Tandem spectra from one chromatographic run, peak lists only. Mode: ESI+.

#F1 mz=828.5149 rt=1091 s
BIG PEAKS, > 50 % at m/z 134.9818,206.0190.
MID-SIZE PEAKS, 15–50 % at m/z 198.0889,760.4880.
SMALL PEAKS, ≤ 15 % at m/z 501.2371,629.5481,645.4881,673.5152.

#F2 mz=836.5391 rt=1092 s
BIG PEAKS, > 50 % at m/z 184.0734.
MID-SIZE PEAKS, 15–50 % at m/z 86.0971,146.9817,585.4848.
SMALL PEAKS, ≤ 15 % at m/z 125.0001,185.0762,236.0299,563.5014,709.4751,768.5493.

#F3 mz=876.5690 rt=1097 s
BIG PEAKS, > 50 % at m/z 146.9817,625.5161,749.5093.
MID-SIZE PEAKS, 15–50 % at m/z 86.0971,603.5338,808.5827.
SMALL PEAKS, ≤ 15 % at m/z 92.1118,95.0860,198.0887,467.2523,602.8308.

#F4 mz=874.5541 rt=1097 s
BIG PEAKS, > 50 % at m/z 146.9815,623.5004.
MID-SIZE PEAKS, 15–50 % at m/z 86.0970,601.5151,747.4922,806.5667.
SMALL PEAKS, ≤ 15 % at m/z 95.0865,491.2578.

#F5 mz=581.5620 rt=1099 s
BIG PEAKS, > 50 % at m/z 282.2788,308.2946.
MID-SIZE PEAKS, 15–50 % at m/z 281.2948,299.3054,307.3102,325.3213.
SMALL PEAKS, ≤ 15 % at m/z 563.5513.

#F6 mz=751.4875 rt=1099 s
BIG PEAKS, > 50 % at m/z 413.2051,441.2371.
MID-SIZE PEAKS, 15–50 % at m/z 176.9923,198.0889.
SMALL PEAKS, ≤ 15 % at m/z 86.0970,184.0732,199.0920,200.0928,276.7391,357.4263,362.3071,415.2174.

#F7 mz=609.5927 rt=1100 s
BIG PEAKS, > 50 % at m/z 308.2944,310.3101.
MID-SIZE PEAKS, 15–50 % at m/z 307.3105,309.3262,325.3211,327.3367.
SMALL PEAKS, ≤ 15 % at m/z 591.5815.

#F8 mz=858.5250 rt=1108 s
BIG PEAKS, > 50 % at m/z 236.0295.
MID-SIZE PEAKS, 15–50 % at m/z 134.9819.
SMALL PEAKS, ≤ 15 % at m/z 124.0368,146.9816,184.0733,256.0934,645.4793,675.5296.

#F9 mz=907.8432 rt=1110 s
BIG PEAKS, > 50 % at m/z 308.2945.
MID-SIZE PEAKS, 15–50 % at m/z 307.3106,325.3212,589.5657.
SMALL PEAKS, ≤ 15 % at m/z 341.3053,630.5515.

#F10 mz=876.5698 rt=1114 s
BIG PEAKS, > 50 % at m/z 146.9817,625.5170,749.5085.
MID-SIZE PEAKS, 15–50 % at m/z 86.0971,603.5380,808.5816.
SMALL PEAKS, ≤ 15 % at m/z 81.0706,92.1117,95.0863,109.1019,198.0888,467.2514.

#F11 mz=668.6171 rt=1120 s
BIG PEAKS, > 50 % at m/z 283.2628,311.2943.
MID-SIZE PEAKS, 15–50 % at m/z 105.0702.
SMALL PEAKS, ≤ 15 % at m/z 384.3232,385.3274,386.3430,387.3455,668.6163.

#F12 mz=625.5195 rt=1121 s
BIG PEAKS, > 50 % at m/z 308.2945.
MID-SIZE PEAKS, 15–50 % at m/z 307.3105,325.3210,589.5663.

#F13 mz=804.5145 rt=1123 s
BIG PEAKS, > 50 % at m/z 134.9818,206.0189.
MID-SIZE PEAKS, 15–50 % at m/z 649.5164.
SMALL PEAKS, ≤ 15 % at m/z 81.0704,95.0862,116.9679,178.0237,184.0735,195.0365,198.0890,313.2724,621.4855.

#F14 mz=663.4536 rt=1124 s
BIG PEAKS, > 50 % at m/z 439.2033,495.2657.
MID-SIZE PEAKS, 15–50 % at m/z 383.1405,551.3283.
SMALL PEAKS, ≤ 15 % at m/z 100.1125,327.0786,381.3829,607.3936,645.6298.

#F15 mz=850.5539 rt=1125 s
BIG PEAKS, > 50 % at m/z 146.9817,599.5002,723.4929.
MID-SIZE PEAKS, 15–50 % at m/z 86.0971,577.5194,782.5662.
SMALL PEAKS, ≤ 15 % at m/z 81.0707,95.0861,97.1017,198.0892.

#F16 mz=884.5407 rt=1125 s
BIG PEAKS, > 50 % at m/z 236.0294.
MID-SIZE PEAKS, 15–50 % at m/z 134.9818.
SMALL PEAKS, ≤ 15 % at m/z 124.0373,671.5007.

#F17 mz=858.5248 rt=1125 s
BIG PEAKS, > 50 % at m/z 236.0293.
MID-SIZE PEAKS, 15–50 % at m/z 134.9817.
SMALL PEAKS, ≤ 15 % at m/z 124.0371,146.9815,645.4831,675.5245.

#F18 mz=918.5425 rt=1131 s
BIG PEAKS, > 50 % at m/z 146.9816,599.5013,723.4919.
MID-SIZE PEAKS, 15–50 % at m/z 86.0971,577.5217,782.5692.
SMALL PEAKS, ≤ 15 % at m/z 440.1698.

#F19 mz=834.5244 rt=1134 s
BIG PEAKS, > 50 % at m/z 184.0733.
MID-SIZE PEAKS, 15–50 % at m/z 134.9817,236.0293.
SMALL PEAKS, ≤ 15 % at m/z 86.0971,124.9998,146.9814,621.4866,651.5259.

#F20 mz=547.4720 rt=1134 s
BIG PEAKS, > 50 % at m/z 81.0705,83.0861,95.0861,121.1014,547.4700.
MID-SIZE PEAKS, 15–50 % at m/z 93.0705,97.1015,107.0856,109.1015,135.1166,237.2216.
SMALL PEAKS, ≤ 15 % at m/z 79.0550,89.0604,91.0546,92.1044,99.0807,106.1224,123.1168,137.1324,149.1319,219.2108,289.0721,399.0029,536.8532.

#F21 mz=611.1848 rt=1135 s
BIG PEAKS, > 50 % at m/z 308.2903,309.2977,310.3058,311.3129.
MID-SIZE PEAKS, 15–50 % at m/z 91.0579,239.0944,285.0091,286.0095,299.0619,307.3101,309.3268,325.3207,326.3249,327.3368,328.3402,355.0692,356.0700.
SMALL PEAKS, ≤ 15 % at m/z 167.0553,168.0544,240.0957,300.0620,303.0201,312.3167,344.9765,374.0809,416.0355,418.9959,419.9946,592.5854,593.5879.

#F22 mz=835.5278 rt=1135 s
BIG PEAKS, > 50 % at m/z 184.0731.
MID-SIZE PEAKS, 15–50 % at m/z 236.0288.
SMALL PEAKS, ≤ 15 % at m/z 86.0970,124.9998,134.9817,146.9816,185.0766.

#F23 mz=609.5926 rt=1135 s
BIG PEAKS, > 50 % at m/z 308.2945,310.3100.
MID-SIZE PEAKS, 15–50 % at m/z 307.3103,309.3261,325.3211,327.3367.
SMALL PEAKS, ≤ 15 % at m/z 239.0954,285.0097,299.0613,355.0692,591.5815.

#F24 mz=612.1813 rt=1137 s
BIG PEAKS, > 50 % at m/z 91.0579,285.0086,309.2952,310.3013,311.3112,357.0681.
MID-SIZE PEAKS, 15–50 % at m/z 167.0555,239.0945,240.0956,241.0918,286.0097,287.0069,299.0618,300.0624,301.0591,308.2946,312.3165,326.3238,327.3336,328.3381,355.0693,356.0704,420.9934,593.5911.
SMALL PEAKS, ≤ 15 % at m/z 149.0448,168.0559,221.0837,303.0183,309.3234,310.3357,325.3216,329.3442,346.9752,375.0785,417.0373,418.9931.

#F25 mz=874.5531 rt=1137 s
BIG PEAKS, > 50 % at m/z 146.9816,623.5001.
MID-SIZE PEAKS, 15–50 % at m/z 86.0971,747.4905,806.5623.
SMALL PEAKS, ≤ 15 % at m/z 184.0737,194.1466,250.0451,313.2736,555.2379,601.5190.

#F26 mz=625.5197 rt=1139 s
BIG PEAKS, > 50 % at m/z 308.2946.
MID-SIZE PEAKS, 15–50 % at m/z 307.3106,325.3210,589.5664.

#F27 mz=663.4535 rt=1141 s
BIG PEAKS, > 50 % at m/z 439.2031,495.2657.
MID-SIZE PEAKS, 15–50 % at m/z 383.1404,551.3283.
SMALL PEAKS, ≤ 15 % at m/z 327.0778,607.3908.

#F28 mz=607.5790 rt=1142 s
BIG PEAKS, > 50 % at m/z 308.2944.
MID-SIZE PEAKS, 15–50 % at m/z 307.3106,310.3096,325.3206.
SMALL PEAKS, ≤ 15 % at m/z 306.2791,309.3265,323.3050,324.2901,327.3366,341.3163,589.5650.

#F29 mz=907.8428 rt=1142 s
BIG PEAKS, > 50 % at m/z 308.2944.
MID-SIZE PEAKS, 15–50 % at m/z 307.3108,325.3211,589.5668.
SMALL PEAKS, ≤ 15 % at m/z 195.0359.

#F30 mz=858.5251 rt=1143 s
BIG PEAKS, > 50 % at m/z 236.0293.
MID-SIZE PEAKS, 15–50 % at m/z 134.9818,146.9817,675.5301.
SMALL PEAKS, ≤ 15 % at m/z 81.0706,86.0969,116.9684,124.0369,195.0357,623.5010,645.4848,653.5488,799.5237.

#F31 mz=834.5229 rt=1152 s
BIG PEAKS, > 50 % at m/z 184.0733.
MID-SIZE PEAKS, 15–50 % at m/z 134.9818,236.0294.
SMALL PEAKS, ≤ 15 % at m/z 86.0972,124.0370,125.0001,146.9818,621.4820,651.5275.

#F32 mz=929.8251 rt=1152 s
BIG PEAKS, > 50 % at m/z 184.0733,629.5585,929.8238.
SMALL PEAKS, ≤ 15 % at m/z 86.0972,185.0768.

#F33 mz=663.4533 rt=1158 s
BIG PEAKS, > 50 % at m/z 439.2030,495.2656.
MID-SIZE PEAKS, 15–50 % at m/z 383.1402,551.3282.
SMALL PEAKS, ≤ 15 % at m/z 327.0778,607.3905.

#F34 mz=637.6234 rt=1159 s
BIG PEAKS, > 50 % at m/z 308.2945,338.3413.
MID-SIZE PEAKS, 15–50 % at m/z 307.3105,325.3210,337.3571,355.3678.
SMALL PEAKS, ≤ 15 % at m/z 100.1125,310.3104,381.3831,619.6134.

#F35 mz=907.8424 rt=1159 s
BIG PEAKS, > 50 % at m/z 308.2945.
MID-SIZE PEAKS, 15–50 % at m/z 307.3105,325.3210,589.5663.

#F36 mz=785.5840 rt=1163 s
BIG PEAKS, > 50 % at m/z 184.0733.
MID-SIZE PEAKS, 15–50 % at m/z 236.0292.
SMALL PEAKS, ≤ 15 % at m/z 86.0970,125.0000,134.9818,146.9817,185.0768,602.5118.

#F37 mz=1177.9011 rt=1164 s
BIG PEAKS, > 50 % at m/z 116.9682,195.0359.
MID-SIZE PEAKS, 15–50 % at m/z 384.3258,401.3508.
SMALL PEAKS, ≤ 15 % at m/z 88.9372,146.9821,152.9890,401.3054,407.9969,546.4032,1019.8240.

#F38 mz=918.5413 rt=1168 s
BIG PEAKS, > 50 % at m/z 146.9817,599.5013.
MID-SIZE PEAKS, 15–50 % at m/z 86.0972,577.5197,723.4904,782.5671.
SMALL PEAKS, ≤ 15 % at m/z 424.4219.

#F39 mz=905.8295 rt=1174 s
BIG PEAKS, > 50 % at m/z 308.2948.
MID-SIZE PEAKS, 15–50 % at m/z 307.3109,324.2894,325.3213,589.5655,605.5587.
SMALL PEAKS, ≤ 15 % at m/z 92.1119,146.9820,323.3054,341.3155.

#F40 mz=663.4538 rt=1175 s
BIG PEAKS, > 50 % at m/z 439.2034,495.2657.
MID-SIZE PEAKS, 15–50 % at m/z 383.1403,551.3286.
SMALL PEAKS, ≤ 15 % at m/z 100.1125,327.0768,381.3840,607.3887.

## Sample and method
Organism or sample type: Homo sapiens
Acquired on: Exactive (Thermo Scientific)
Extract: chloroform/methanol
Material: hepatoma cells
Treatment: palmitate
Strain: HepG2
Data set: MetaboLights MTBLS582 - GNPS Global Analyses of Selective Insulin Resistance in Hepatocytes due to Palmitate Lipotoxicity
